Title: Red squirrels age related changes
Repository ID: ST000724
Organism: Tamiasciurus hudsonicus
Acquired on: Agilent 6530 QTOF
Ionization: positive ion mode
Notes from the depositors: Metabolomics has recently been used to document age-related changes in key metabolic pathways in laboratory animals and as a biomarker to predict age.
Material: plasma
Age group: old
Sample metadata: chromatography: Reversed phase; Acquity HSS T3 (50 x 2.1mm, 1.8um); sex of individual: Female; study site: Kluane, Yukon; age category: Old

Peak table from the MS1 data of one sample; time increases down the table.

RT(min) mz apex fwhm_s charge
19.88 606.343 1.5e4 6 1
19.92 389.232 6.9e3 4 1
19.92 363.247 4.3e3 5 -
19.96 265.180 7.4e3 6 -
19.96 269.108 3.1e3 5 -
19.97 311.121 7.7e3 5 1
19.97 264.129 6.6e3 5 -
19.97 280.101 5.7e3 5 -
19.97 411.251 4.8e3 5 1
19.97 323.134 3.1e3 6 -
19.97 301.187 9.0e3 2 1
19.97 185.154 7.9e3 5 1
19.97 296.225 6.9e3 5 -
19.97 167.143 4.8e3 5 -
19.97 321.129 4.1e3 6 -
19.97 367.236 3.9e3 25 -
19.97 390.266 3.1e3 2 -
19.98 420.277 3.7e3 5 -
20.00 536.336 2.1e4 5 1
20.00 558.320 1.3e4 5 1
20.00 518.325 5.5e3 5 -
20.00 407.242 4.3e3 10 -
20.00 363.241 3.2e3 5 -
20.00 703.446 3.1e3 4 1
20.00 333.215 3.1e3 3 -
20.02 552.331 6.9e3 7 1
20.02 371.210 6.8e3 6 1
20.02 391.246 3.2e3 7 1
20.02 516.325 3.0e3 5 -
20.02 622.305 6.2e3 6 1
20.02 581.293 4.0e3 7 -
20.02 597.331 3.9e3 6 -
20.02 263.200 3.9e3 5 -
20.02 574.314 3.5e3 6 -
20.02 379.247 3.5e3 5 1
20.02 691.445 3.1e3 5 1
20.02 311.215 3.0e3 6 -
20.03 961.698 1.7e4 4 1
20.03 606.334 1.2e4 6 1
20.03 421.257 1.1e4 9 1
